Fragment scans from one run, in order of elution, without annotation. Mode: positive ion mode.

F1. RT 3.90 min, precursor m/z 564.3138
mz_array = [102.0562, 104.0527, 120.0803, 129.1019, 130.1061, 136.0780, 141.0997, 147.1122, 185.0918, 197.1253, 201.0875, 201.1222, 209.0912, 213.0859, 214.0879, 215.1377, 217.0808, 225.1205, 226.1178, 227.1151, 240.1334, 241.1356, 243.1320, 244.1280, 247.0739, 258.1446, 262.1386, 263.1381, 332.1266, 344.1272, 355.1576, 373.1778, 405.2106, 409.2063, 415.1656, 537.3016]
intensity_array = [11, 9, 11, 100, 13, 7, 7, 14, 13, 7, 9, 7, 10, 35, 6, 13, 9, 7, 35, 9, 25, 8, 7, 27, 8, 8, 28, 9, 7, 11, 9, 7, 8, 25, 14, 10]

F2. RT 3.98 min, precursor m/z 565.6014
mz_array = [102.0560, 110.0704, 120.0809, 129.1019, 130.0474, 130.0889, 130.1057, 136.0745, 147.0782, 147.1107, 171.1134, 183.1506, 185.0962, 185.1302, 187.1093, 197.1297, 201.1226, 209.0903, 213.0891, 215.1334, 226.1190, 229.1174, 240.1324, 244.1256, 258.1406, 263.1392, 271.0567, 288.2018, 304.1776, 343.1792, 344.1242, 355.1678, 409.2081, 411.2006, 415.1678, 502.2376]
intensity_array = [18, 29, 25, 100, 18, 17, 20, 26, 20, 23, 21, 23, 26, 21, 19, 23, 18, 20, 30, 21, 55, 17, 40, 31, 20, 18, 18, 20, 17, 17, 21, 18, 26, 17, 24, 21]

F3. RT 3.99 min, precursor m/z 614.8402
mz_array = [110.0712, 120.0798, 129.1018, 136.0765, 147.0755, 155.0809, 169.0958, 169.1353, 171.1122, 183.1135, 186.1230, 187.1096, 187.1389, 189.0874, 197.1289, 201.1215, 212.1362, 215.1365, 217.0777, 226.1185, 228.1017, 229.1227, 229.1488, 233.1460, 236.1350, 240.1334, 243.1307, 248.1569, 251.1492, 258.1189, 325.1577, 356.2189, 428.7605, 433.2234, 442.2240, 457.2389]
intensity_array = [32, 60, 100, 71, 40, 42, 70, 38, 54, 43, 32, 32, 40, 37, 35, 58, 36, 57, 59, 42, 47, 34, 46, 51, 45, 49, 36, 44, 32, 33, 35, 37, 35, 35, 37, 35]

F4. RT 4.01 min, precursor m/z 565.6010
mz_array = [104.0522, 120.0795, 129.1004, 130.0858, 136.0755, 143.0820, 147.1143, 159.0931, 171.0748, 173.0934, 173.1266, 175.1156, 181.0986, 185.0912, 186.0854, 187.1409, 189.0820, 197.1290, 198.1223, 201.0850, 201.1238, 213.0852, 215.1375, 217.1017, 226.1166, 240.1291, 244.1279, 244.1619, 254.1478, 262.1312, 271.0580, 304.1538, 316.1313, 344.1270, 391.1872, 399.1821]
intensity_array = [29, 30, 100, 24, 40, 26, 23, 23, 26, 24, 28, 28, 22, 32, 20, 21, 19, 24, 21, 28, 36, 27, 34, 27, 43, 28, 27, 27, 20, 20, 20, 19, 20, 19, 24, 24]

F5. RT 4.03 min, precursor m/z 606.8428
mz_array = [110.0723, 129.0679, 129.1018, 130.0523, 136.0737, 147.0757, 155.0798, 169.1320, 173.1273, 186.0894, 189.0855, 195.0866, 199.0694, 199.1841, 200.1400, 201.1215, 209.0934, 215.1376, 217.0835, 217.1377, 227.1072, 231.1015, 233.1492, 235.1131, 237.1212, 240.1301, 265.1171, 294.1811, 301.1772, 330.1659, 337.2197, 358.2059, 411.1669, 434.2269, 444.2024, 597.3478]
intensity_array = [58, 48, 76, 46, 61, 44, 63, 50, 63, 53, 45, 62, 56, 39, 100, 80, 40, 72, 43, 53, 49, 42, 58, 42, 53, 62, 41, 52, 47, 62, 39, 60, 39, 51, 43, 53]

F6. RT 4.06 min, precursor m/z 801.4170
mz_array = [120.0775, 147.0785, 169.1324, 171.1118, 185.1694, 187.0717, 187.1080, 197.1265, 210.0866, 212.1028, 214.1218, 215.1340, 228.0936, 232.1602, 243.1360, 254.1535, 285.1519, 299.1416, 327.1977, 352.1517, 393.1824, 410.1910, 414.1927, 471.2585, 472.2605, 473.2498, 565.2919, 608.2986, 644.3349, 652.3758, 657.3489, 657.8458, 658.3556, 669.2908, 797.4410, 799.4271]
intensity_array = [21, 44, 30, 29, 23, 25, 30, 24, 29, 34, 24, 28, 28, 22, 22, 23, 21, 25, 28, 22, 22, 22, 21, 81, 39, 25, 21, 21, 21, 22, 100, 49, 37, 25, 21, 32]

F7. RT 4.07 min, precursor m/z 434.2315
mz_array = [102.0530, 110.0701, 112.0883, 120.0803, 129.1015, 130.0612, 130.1080, 136.0747, 138.0639, 147.1137, 155.0814, 158.0913, 167.0421, 169.1348, 173.0901, 173.1265, 175.1168, 181.0602, 187.1427, 197.1224, 198.0862, 199.1793, 201.1245, 209.0904, 215.1364, 226.1167, 228.1372, 231.0976, 232.1377, 243.1414, 260.1031, 272.1654, 328.1957, 339.2058, 345.2234, 350.7190]
intensity_array = [56, 100, 30, 67, 91, 27, 26, 30, 24, 26, 30, 40, 27, 23, 35, 28, 65, 29, 26, 29, 29, 27, 32, 43, 38, 82, 32, 28, 58, 32, 23, 23, 38, 26, 86, 25]

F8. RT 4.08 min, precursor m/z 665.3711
mz_array = [101.0710, 102.0531, 104.0523, 129.0659, 129.1023, 136.0743, 159.0831, 171.1127, 187.1035, 197.1292, 201.1228, 213.0846, 213.1577, 215.1377, 219.1327, 229.1170, 243.1363, 244.1276, 258.1417, 286.1182, 288.1242, 296.2278, 298.1374, 341.1768, 359.1807, 371.2263, 373.6613, 385.1901, 415.1747, 468.2476, 469.2593, 486.2538, 604.2963, 612.3444, 622.0359, 662.3437]
intensity_array = [18, 40, 19, 19, 31, 38, 20, 29, 32, 23, 48, 29, 20, 24, 20, 100, 27, 23, 34, 20, 24, 19, 18, 27, 20, 23, 20, 56, 18, 20, 19, 21, 29, 20, 28, 18]

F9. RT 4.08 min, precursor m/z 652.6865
mz_array = [110.0703, 129.1027, 130.0862, 136.0746, 143.1166, 147.1119, 158.0912, 171.1119, 175.1151, 183.1141, 183.1494, 187.1077, 201.1236, 209.0913, 212.1028, 218.1532, 227.1021, 244.1645, 298.1465, 302.1311, 312.1934, 320.1555, 327.1297, 328.1407, 329.1747, 346.1563, 393.6921, 412.2163, 466.2245, 493.2043, 512.3125, 536.2366, 568.3415, 575.8248, 584.3351, 650.8364]
intensity_array = [86, 86, 50, 80, 93, 42, 42, 75, 46, 69, 51, 67, 61, 47, 50, 43, 78, 100, 48, 44, 51, 52, 98, 46, 54, 45, 46, 63, 74, 54, 47, 43, 55, 45, 79, 83]

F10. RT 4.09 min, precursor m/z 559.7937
mz_array = [110.0699, 129.1010, 130.0643, 131.0803, 136.0765, 141.0659, 157.1310, 159.0853, 169.0984, 169.1332, 171.1121, 173.1272, 183.1491, 185.0909, 186.1223, 187.1086, 197.1280, 199.1763, 200.1417, 201.1219, 211.1391, 215.1384, 217.0879, 228.1340, 229.1222, 258.1111, 258.1441, 297.1522, 300.0781, 315.1631, 318.0870, 327.1295, 382.2516, 410.2425, 445.2715, 448.7396]
intensity_array = [60, 100, 33, 53, 56, 33, 31, 59, 47, 39, 83, 40, 52, 35, 53, 33, 40, 32, 35, 63, 31, 41, 35, 43, 32, 37, 34, 43, 35, 74, 49, 41, 31, 32, 33, 35]

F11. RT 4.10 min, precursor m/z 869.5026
mz_array = [136.0761, 143.1167, 147.0775, 156.0764, 169.1317, 173.1262, 185.0902, 186.1711, 187.1084, 197.1261, 228.1359, 240.1346, 255.0664, 272.1581, 343.1783, 360.1015, 368.1858, 371.2243, 386.2014, 403.1881, 467.2599, 481.2750, 485.2654, 502.2520, 552.3533, 553.3402, 570.2559, 570.3577, 580.3423, 581.3433, 598.3516, 599.3541, 628.3214, 668.3584, 683.3519, 869.5067]
intensity_array = [18, 21, 22, 23, 22, 19, 21, 18, 22, 20, 47, 21, 25, 100, 21, 23, 25, 41, 24, 20, 25, 32, 24, 21, 19, 25, 21, 39, 59, 28, 82, 42, 30, 26, 23, 72]

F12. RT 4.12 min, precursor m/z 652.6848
mz_array = [104.0539, 110.0707, 120.0806, 129.1033, 136.0760, 143.1167, 159.0925, 169.0975, 171.0742, 171.1122, 175.1196, 187.1096, 197.1295, 199.1097, 200.1374, 201.1239, 215.1394, 227.0733, 227.1019, 227.1711, 230.0751, 244.1643, 263.1367, 279.1342, 284.6860, 302.1504, 316.1377, 327.1374, 337.1523, 355.1650, 428.1993, 493.1992, 575.8152, 584.3253, 639.3911, 650.8318]
intensity_array = [51, 37, 49, 100, 44, 41, 41, 42, 36, 61, 39, 40, 44, 38, 35, 42, 69, 35, 89, 44, 45, 59, 53, 41, 36, 40, 34, 43, 35, 39, 34, 47, 39, 42, 40, 58]

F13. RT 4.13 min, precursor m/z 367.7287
mz_array = [95.0596, 110.0715, 112.1138, 120.0814, 129.1017, 132.0992, 138.0680, 155.0818, 157.1323, 158.1391, 162.1017, 166.0608, 167.0725, 173.1212, 181.1079, 185.1292, 189.1134, 195.1122, 201.1187, 207.1226, 208.1259, 209.1023, 217.1110, 219.0826, 235.1177, 236.1204, 243.1350, 247.1003, 249.1681, 260.1533, 263.1351, 276.1685, 278.1541, 304.1763, 306.1537, 307.1640]
intensity_array = [4, 36, 5, 8, 12, 9, 11, 6, 39, 4, 17, 29, 5, 6, 24, 5, 6, 4, 4, 26, 5, 42, 9, 7, 100, 16, 4, 5, 5, 5, 5, 7, 7, 9, 15, 5]

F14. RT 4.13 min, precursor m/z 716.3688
mz_array = [120.0781, 129.1017, 136.0762, 169.0965, 171.1111, 175.1178, 177.1015, 185.1642, 187.1434, 201.1230, 205.0949, 213.1599, 215.1029, 215.1391, 216.0880, 228.1320, 229.1149, 230.1228, 231.0917, 263.0878, 280.1290, 286.1202, 313.2191, 328.1849, 340.1623, 341.2178, 342.2015, 358.1650, 361.2218, 368.1566, 426.3059, 457.2439, 500.2107, 554.2869, 603.2853, 714.3492]
intensity_array = [23, 39, 55, 33, 41, 25, 32, 47, 52, 48, 38, 42, 21, 63, 21, 28, 51, 22, 21, 21, 24, 30, 22, 100, 34, 36, 24, 31, 28, 26, 47, 28, 35, 24, 21, 27]

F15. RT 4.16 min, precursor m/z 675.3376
mz_array = [110.0720, 120.0823, 129.1016, 130.0491, 143.1126, 173.0895, 173.1302, 185.0882, 187.1071, 187.1480, 188.1091, 189.0870, 197.1257, 201.0863, 201.1213, 212.1445, 213.0859, 216.1347, 219.0798, 226.1174, 227.1038, 229.1194, 235.1108, 240.1309, 244.1272, 287.1654, 331.1518, 344.1157, 373.1669, 514.9239, 515.7958, 562.2617, 637.3005, 649.3273, 670.2845, 675.3389]
intensity_array = [25, 62, 100, 36, 25, 28, 35, 27, 25, 25, 36, 30, 29, 27, 59, 23, 57, 45, 26, 50, 30, 23, 25, 34, 26, 26, 25, 29, 28, 26, 22, 24, 23, 23, 23, 32]

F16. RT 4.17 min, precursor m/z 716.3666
mz_array = [102.0540, 104.0507, 120.0807, 129.1001, 130.0482, 136.0752, 147.0801, 155.0828, 156.0761, 171.1115, 177.1018, 185.1645, 187.1064, 187.1433, 188.1420, 201.1214, 203.1017, 207.1073, 213.1591, 215.0970, 215.1375, 216.1347, 226.1133, 227.1009, 228.1362, 232.1092, 280.1300, 296.2047, 313.1450, 313.2235, 328.1838, 341.2203, 426.2981, 433.2108, 605.8282, 714.3448]
intensity_array = [47, 34, 56, 92, 52, 63, 37, 28, 36, 51, 34, 63, 42, 99, 27, 30, 29, 30, 41, 34, 100, 35, 28, 38, 38, 29, 29, 33, 36, 44, 60, 39, 31, 32, 29, 41]

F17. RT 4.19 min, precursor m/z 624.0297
mz_array = [393.9701, 455.9862, 475.9911, 477.9881, 540.0046, 558.0139, 622.0286, 624.0324]
intensity_array = [2, 2, 2, 4, 12, 4, 100, 2]

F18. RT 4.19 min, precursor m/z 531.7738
mz_array = [110.0706, 120.0803, 129.1012, 130.0874, 136.0746, 143.1149, 155.0806, 158.0931, 159.0928, 173.0890, 173.1269, 185.1238, 185.1615, 187.1092, 195.1178, 197.1263, 199.1093, 201.1214, 207.1104, 209.1250, 215.1333, 217.0822, 217.1374, 226.1566, 229.1193, 240.1332, 260.2016, 268.1541, 285.0733, 285.1466, 286.0820, 286.1179, 330.1648, 341.1578, 373.1595, 394.2393]
intensity_array = [32, 44, 64, 19, 41, 32, 23, 22, 14, 16, 24, 18, 15, 15, 18, 17, 17, 38, 16, 15, 25, 19, 15, 18, 15, 24, 25, 19, 100, 17, 27, 15, 16, 15, 16, 18]

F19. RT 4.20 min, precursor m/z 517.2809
mz_array = [102.0559, 110.0690, 120.0817, 129.1022, 130.0638, 143.0793, 145.0968, 150.0577, 156.0777, 157.0951, 157.1313, 159.0941, 167.0829, 173.0913, 173.1244, 183.1135, 185.0913, 187.1043, 190.0516, 197.1286, 201.1224, 211.1450, 213.0869, 215.1376, 251.1080, 251.1465, 254.1502, 255.1443, 268.1320, 286.1783, 308.1561, 326.1721, 344.1865, 397.2073, 399.1631, 435.1932]
intensity_array = [67, 71, 39, 60, 40, 45, 49, 70, 51, 61, 36, 33, 37, 85, 88, 41, 63, 58, 68, 59, 76, 40, 71, 100, 75, 34, 34, 41, 43, 55, 62, 68, 35, 46, 35, 42]

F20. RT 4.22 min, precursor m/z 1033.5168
mz_array = [185.0907, 203.1340, 243.1402, 286.1425, 286.1778, 326.1651, 338.1360, 374.1805, 379.1917, 397.2086, 398.2053, 399.1712, 402.1648, 415.2156, 417.1779, 435.1867, 436.1915, 437.1861, 468.2392, 469.2395, 486.2564, 487.2579, 500.3057, 506.2259, 507.2281, 509.2089, 510.2904, 528.3060, 555.3154, 571.3383, 572.3436, 582.3317, 599.3371, 600.3372, 601.3232, 1033.5148]
intensity_array = [24, 11, 16, 13, 13, 11, 11, 12, 18, 29, 11, 14, 11, 33, 13, 100, 21, 23, 12, 15, 33, 25, 11, 44, 12, 11, 18, 48, 13, 24, 13, 18, 98, 35, 12, 41]

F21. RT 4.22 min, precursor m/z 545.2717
mz_array = [102.0599, 110.0715, 116.0669, 120.0790, 129.1024, 136.0771, 139.0883, 143.1172, 147.1110, 157.0987, 159.0908, 169.1338, 173.1287, 183.1485, 185.1631, 187.0727, 197.1239, 199.1055, 200.1375, 201.1233, 202.1231, 215.1366, 217.1354, 218.1492, 227.1030, 229.1197, 249.1020, 257.1555, 285.1342, 303.1444, 341.1873, 341.2159, 352.1882, 380.1888, 399.2387, 443.2213]
intensity_array = [22, 100, 21, 41, 71, 33, 21, 24, 32, 23, 44, 37, 17, 27, 17, 20, 26, 29, 17, 50, 21, 26, 22, 19, 25, 29, 17, 17, 22, 42, 19, 17, 17, 24, 20, 20]

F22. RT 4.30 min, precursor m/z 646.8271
mz_array = [110.0696, 112.0850, 129.1014, 130.0661, 136.0771, 147.1111, 153.1019, 158.0921, 173.1269, 183.1494, 185.0919, 187.1459, 197.1264, 199.1803, 200.1375, 201.1228, 202.1286, 213.0874, 215.1360, 217.0770, 221.1350, 229.1154, 229.1569, 231.1074, 235.1191, 244.1236, 286.1207, 299.1664, 358.1596, 397.1867, 426.2025, 508.2412, 599.2762, 608.3041, 644.0164, 644.3239]
intensity_array = [32, 16, 35, 23, 20, 19, 23, 15, 22, 21, 18, 27, 16, 16, 18, 100, 26, 18, 22, 21, 21, 66, 20, 17, 19, 16, 18, 20, 53, 18, 17, 18, 19, 24, 32, 25]

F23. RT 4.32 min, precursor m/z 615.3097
mz_array = [110.0712, 120.0804, 129.1016, 130.0860, 133.0586, 159.0940, 169.1315, 171.1147, 172.0730, 173.1268, 174.1309, 175.1188, 185.0925, 185.1623, 187.1436, 190.0896, 198.1284, 201.1212, 213.0858, 215.1363, 217.0801, 226.1183, 227.1042, 229.1516, 242.1344, 244.1318, 266.1233, 285.1534, 287.1844, 314.1366, 356.1527, 431.2101, 548.2670, 548.5959, 549.5945, 563.2696]
intensity_array = [71, 49, 72, 22, 36, 27, 29, 33, 28, 100, 30, 29, 39, 29, 29, 22, 23, 66, 46, 49, 37, 42, 22, 22, 22, 34, 21, 22, 22, 48, 26, 29, 44, 34, 26, 22]

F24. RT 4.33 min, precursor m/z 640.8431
mz_array = [102.0534, 110.0714, 120.0799, 129.1019, 147.1123, 157.1318, 159.0896, 166.0854, 169.0926, 173.1290, 185.1300, 187.1076, 187.1414, 189.0678, 197.1266, 201.1034, 207.1121, 208.1202, 211.1439, 215.1375, 235.1085, 237.1224, 243.1376, 244.1328, 244.1656, 254.1492, 272.1610, 284.1211, 302.1472, 327.1991, 361.1570, 364.1522, 375.2074, 403.1979, 474.2349, 639.3079]
intensity_array = [27, 42, 41, 55, 38, 41, 26, 25, 23, 34, 23, 29, 26, 40, 46, 24, 100, 24, 23, 39, 50, 59, 26, 33, 46, 91, 68, 27, 43, 31, 37, 30, 34, 32, 41, 26]

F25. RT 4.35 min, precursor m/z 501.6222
mz_array = [110.0708, 112.0877, 120.0816, 129.1020, 136.0749, 159.0877, 159.1125, 171.1129, 173.1272, 175.1167, 183.1481, 185.1635, 197.1272, 199.1083, 200.1096, 201.0860, 201.1214, 207.1123, 213.1595, 215.1370, 219.1359, 226.1168, 227.1005, 228.1004, 229.1161, 229.1542, 255.0635, 277.1400, 303.1791, 326.1663, 328.1487, 340.1803, 359.1852, 374.2129, 407.2230, 447.2410]
intensity_array = [76, 28, 38, 33, 86, 35, 33, 38, 50, 34, 27, 72, 27, 100, 29, 29, 29, 27, 36, 78, 28, 31, 86, 25, 27, 28, 44, 26, 26, 25, 29, 37, 26, 46, 35, 26]

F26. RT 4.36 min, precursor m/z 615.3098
mz_array = [98.0278, 110.0703, 120.0801, 127.0853, 129.1019, 136.0767, 155.0874, 172.0676, 173.1273, 181.0967, 183.0774, 187.1071, 197.1250, 199.1065, 199.1766, 201.1206, 213.0859, 215.1407, 217.0824, 227.1003, 228.1331, 240.1360, 243.1323, 244.1298, 249.1698, 253.1643, 268.1700, 270.1640, 314.1334, 315.1654, 413.1855, 472.2578, 542.9269, 543.2662, 571.2897, 593.2499]
intensity_array = [21, 27, 39, 21, 75, 23, 34, 22, 88, 23, 19, 27, 34, 33, 19, 100, 30, 26, 35, 24, 20, 22, 25, 32, 22, 19, 21, 19, 40, 18, 29, 19, 18, 18, 19, 19]

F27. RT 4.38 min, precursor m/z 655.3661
mz_array = [127.0823, 129.1014, 136.0741, 141.0644, 147.1110, 157.1339, 167.0807, 171.1103, 173.1270, 181.0569, 185.1288, 186.0856, 187.1121, 200.1391, 201.1230, 213.1192, 214.1519, 216.0987, 226.0793, 229.1172, 233.1279, 242.1482, 244.1619, 284.1584, 287.1393, 308.1610, 313.1507, 331.0781, 354.1486, 358.2110, 414.1927, 426.2337, 528.3486, 538.3383, 555.3521, 653.3470]
intensity_array = [22, 74, 46, 31, 24, 100, 24, 27, 40, 26, 21, 46, 26, 24, 85, 27, 24, 28, 27, 33, 27, 26, 66, 23, 22, 30, 24, 29, 23, 23, 22, 34, 22, 28, 32, 22]

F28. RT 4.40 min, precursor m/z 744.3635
mz_array = [101.0685, 129.1021, 130.1073, 145.0606, 186.1223, 201.0840, 201.1254, 247.1093, 258.1076, 260.0868, 261.0880, 283.1744, 284.1781, 286.1021, 303.1257, 313.1141, 315.1299, 328.1852, 331.1227, 346.1429, 356.1572, 357.1439, 374.1644, 375.2011, 382.2493, 384.1514, 399.2157, 402.1620, 403.1629, 470.2246, 487.2456, 515.2465, 516.2484, 529.2759, 530.2797, 614.3142]
intensity_array = [8, 40, 11, 10, 24, 7, 7, 37, 11, 53, 8, 100, 17, 16, 9, 15, 7, 7, 26, 14, 8, 14, 10, 11, 8, 15, 8, 64, 16, 8, 9, 17, 13, 48, 28, 11]

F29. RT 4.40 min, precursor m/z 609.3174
mz_array = [102.0528, 110.0694, 120.0807, 129.1019, 130.0850, 136.0748, 147.1116, 171.1142, 173.1310, 185.1626, 187.1435, 200.1379, 212.1018, 213.0865, 215.1020, 217.1155, 226.1158, 226.1570, 228.1356, 229.1531, 231.1006, 237.1242, 240.1344, 244.1652, 255.1410, 285.1537, 286.1430, 325.1873, 327.1295, 328.1155, 346.1245, 409.1958, 427.1866, 446.2116, 591.2693, 600.3118]
intensity_array = [44, 40, 89, 55, 52, 59, 44, 45, 89, 47, 49, 46, 63, 62, 47, 44, 41, 47, 41, 56, 41, 51, 44, 100, 38, 87, 42, 50, 56, 64, 41, 42, 40, 45, 41, 40]

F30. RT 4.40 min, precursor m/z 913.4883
mz_array = [129.1037, 136.0736, 147.0817, 155.0811, 186.0901, 197.1203, 201.1209, 203.1369, 229.1611, 244.1677, 278.1518, 279.1555, 327.1290, 328.1304, 343.1635, 395.2323, 412.2161, 417.1855, 440.2159, 441.2085, 468.2281, 494.3034, 497.3153, 529.2587, 530.2629, 531.2640, 532.2698, 557.2461, 605.3250, 628.3327, 658.3306, 803.4445, 804.4389, 900.4841, 911.4421, 913.4792]
intensity_array = [12, 9, 9, 20, 11, 11, 10, 13, 11, 11, 12, 9, 30, 9, 9, 13, 15, 9, 19, 21, 9, 9, 9, 100, 35, 14, 11, 13, 9, 13, 9, 34, 13, 9, 19, 20]

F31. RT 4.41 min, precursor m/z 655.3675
mz_array = [102.0541, 104.0579, 110.0717, 120.0826, 129.1008, 136.0744, 141.0651, 157.1325, 158.0919, 159.0872, 171.0742, 173.1242, 183.1458, 185.1279, 185.1667, 186.0864, 187.1083, 189.0852, 201.1207, 212.0984, 216.1014, 216.1390, 226.1203, 226.1550, 229.1186, 230.0775, 284.1290, 298.1308, 316.1684, 329.1556, 331.0793, 422.1992, 534.7473, 606.2778, 653.2980, 653.3591]
intensity_array = [58, 38, 32, 56, 100, 80, 34, 74, 36, 44, 33, 47, 38, 62, 37, 55, 36, 47, 95, 53, 38, 32, 35, 41, 35, 31, 35, 34, 32, 34, 65, 33, 32, 31, 33, 36]

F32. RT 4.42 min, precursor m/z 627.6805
mz_array = [104.0544, 115.0856, 120.0812, 129.1017, 136.0730, 141.0998, 155.0818, 169.0948, 171.1150, 173.1283, 175.1189, 181.0950, 183.1133, 187.1068, 187.1457, 198.1251, 199.1039, 200.1383, 201.1227, 212.1013, 215.1333, 226.1192, 227.1159, 228.1342, 240.1329, 258.1432, 297.1530, 297.1919, 298.1923, 325.1860, 411.1829, 551.3506, 565.3202, 603.6666, 624.0469, 625.0334]
intensity_array = [39, 40, 47, 88, 35, 66, 30, 51, 37, 45, 71, 41, 42, 40, 65, 40, 43, 48, 38, 53, 38, 100, 41, 40, 31, 36, 58, 56, 36, 74, 41, 31, 36, 41, 32, 37]

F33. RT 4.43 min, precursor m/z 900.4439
mz_array = [110.0722, 171.1116, 175.1084, 185.0899, 199.1038, 203.0998, 219.1036, 221.1144, 229.1524, 230.1566, 242.1122, 260.1233, 261.1249, 279.1188, 288.1360, 318.1627, 327.1941, 345.2123, 373.2062, 374.2103, 420.1695, 421.2226, 454.2581, 465.2383, 466.2363, 472.2775, 485.2798, 495.2023, 528.2095, 538.2441, 556.3291, 566.2317, 727.2504, 898.3986, 900.4330, 900.4492]
intensity_array = [13, 26, 25, 15, 15, 33, 13, 15, 100, 21, 28, 60, 13, 16, 25, 48, 14, 40, 25, 15, 15, 12, 12, 16, 15, 31, 12, 18, 13, 13, 12, 18, 13, 12, 16, 16]

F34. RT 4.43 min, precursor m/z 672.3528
mz_array = [129.1016, 136.0742, 155.0800, 159.0770, 185.1652, 186.1191, 187.0702, 187.1073, 187.1436, 195.0817, 197.1260, 199.1076, 200.1089, 201.1193, 211.1433, 213.1551, 215.1015, 215.1371, 227.1022, 229.1555, 242.1821, 247.1087, 254.1489, 258.1076, 283.1755, 312.1548, 328.1831, 342.1985, 371.1898, 389.1735, 503.2047, 529.2760, 557.2985, 565.7936, 566.2954, 566.7964]
intensity_array = [48, 22, 25, 48, 45, 27, 83, 21, 38, 24, 26, 75, 25, 23, 22, 62, 25, 52, 55, 22, 21, 58, 27, 92, 89, 26, 22, 23, 39, 21, 23, 48, 26, 100, 48, 37]

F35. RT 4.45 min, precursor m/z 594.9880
mz_array = [110.0714, 120.0790, 129.1020, 130.0641, 132.0783, 143.1189, 147.1138, 155.0819, 159.0914, 160.0932, 164.1183, 166.0625, 173.1236, 178.1357, 182.0803, 185.0957, 187.1043, 201.1242, 204.1326, 209.1372, 220.1069, 223.1544, 237.1347, 238.1370, 244.1309, 251.1504, 288.1125, 330.1640, 350.2163, 355.1750, 390.2116, 391.2166, 467.2244, 483.2502, 561.6207, 566.2902]
intensity_array = [66, 17, 67, 32, 17, 19, 16, 22, 100, 18, 22, 67, 19, 23, 17, 17, 16, 16, 40, 17, 51, 35, 84, 22, 20, 26, 16, 16, 23, 17, 28, 18, 25, 23, 18, 16]

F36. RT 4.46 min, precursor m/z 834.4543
mz_array = [129.1046, 159.0949, 185.1622, 187.1120, 187.1403, 199.1049, 200.1055, 203.1085, 204.0900, 213.1570, 215.1341, 216.1383, 227.1028, 243.1328, 269.1680, 295.1626, 296.1669, 312.1856, 314.2068, 328.1505, 340.1847, 344.1431, 385.1778, 391.1946, 441.2284, 498.2335, 514.2503, 521.2607, 522.2604, 653.3799, 731.6992, 827.4565, 831.9531, 832.4533, 832.9276, 834.4587]
intensity_array = [14, 11, 14, 11, 14, 31, 12, 14, 12, 24, 27, 12, 42, 17, 15, 17, 13, 13, 18, 13, 60, 12, 15, 15, 15, 11, 13, 100, 22, 26, 12, 11, 23, 22, 17, 45]

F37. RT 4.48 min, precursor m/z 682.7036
mz_array = [101.0691, 102.0526, 110.0723, 116.0718, 120.0822, 129.1015, 136.0765, 141.1004, 173.1276, 185.0865, 185.1691, 186.1234, 195.1068, 199.1123, 199.1787, 201.1214, 211.1369, 214.1533, 215.1006, 215.1421, 227.1038, 229.1185, 243.1324, 244.1297, 259.0880, 279.1306, 283.1453, 286.0922, 358.1594, 359.1566, 389.2405, 400.2208, 438.2666, 444.2462, 457.2293, 622.0312]
intensity_array = [18, 15, 21, 13, 22, 42, 28, 15, 100, 14, 14, 16, 17, 13, 14, 67, 13, 16, 17, 18, 16, 51, 16, 13, 19, 13, 17, 15, 32, 15, 16, 16, 13, 13, 15, 57]

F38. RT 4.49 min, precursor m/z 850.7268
mz_array = [120.0799, 129.1016, 130.0861, 136.0769, 147.1109, 159.0903, 185.0864, 217.0978, 225.1275, 226.1567, 228.1375, 240.1349, 243.1121, 245.0686, 245.1738, 251.1202, 258.1483, 259.1408, 261.1198, 263.1006, 269.1202, 320.1152, 327.1436, 348.1620, 376.1502, 407.1897, 536.2566, 625.3066, 715.3309, 723.3690, 764.3834, 776.3201, 808.3685, 843.4244, 845.3821, 850.7327]
intensity_array = [100, 21, 12, 16, 17, 19, 14, 18, 12, 14, 13, 24, 12, 12, 11, 11, 22, 13, 30, 32, 13, 17, 14, 17, 36, 15, 13, 14, 13, 14, 13, 15, 14, 17, 12, 60]

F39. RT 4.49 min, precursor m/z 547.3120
mz_array = [110.0726, 120.0788, 129.1006, 130.0876, 136.0736, 141.1005, 157.0986, 159.0932, 159.1138, 169.0959, 170.0563, 173.1277, 175.1166, 183.1466, 187.1076, 188.1105, 197.1270, 201.1194, 215.1382, 217.1289, 219.1150, 226.1206, 226.1581, 229.1537, 237.1337, 254.1542, 258.1400, 263.1378, 268.1595, 282.1817, 294.1147, 298.1385, 324.1631, 341.2719, 386.1892, 397.2103]
intensity_array = [30, 57, 56, 24, 26, 28, 25, 32, 51, 58, 33, 28, 46, 35, 43, 30, 34, 50, 41, 35, 26, 25, 24, 83, 35, 36, 24, 100, 28, 27, 24, 73, 24, 24, 24, 27]

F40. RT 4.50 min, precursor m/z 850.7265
mz_array = [110.0716, 120.0797, 129.1008, 130.0884, 147.1101, 159.0929, 173.0589, 226.1151, 228.1328, 233.0941, 240.1360, 241.1208, 244.0889, 258.1472, 261.1228, 263.1005, 276.1573, 285.1500, 297.1923, 320.1237, 371.1649, 376.1487, 377.1511, 403.1622, 433.1729, 516.2126, 554.2585, 590.2918, 630.3146, 657.2601, 702.2728, 719.3284, 764.3457, 787.3605, 813.0501, 850.7347]
intensity_array = [14, 89, 39, 21, 19, 22, 13, 12, 14, 16, 16, 12, 17, 31, 27, 22, 25, 11, 12, 19, 15, 21, 12, 11, 11, 12, 13, 16, 11, 11, 12, 12, 13, 14, 13, 100]

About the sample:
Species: Mus musculus
MS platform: maXis
Preparation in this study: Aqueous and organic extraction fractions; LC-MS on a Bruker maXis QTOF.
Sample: extract: aqueous
Project: Mouse dataset
Keywords: Mouse
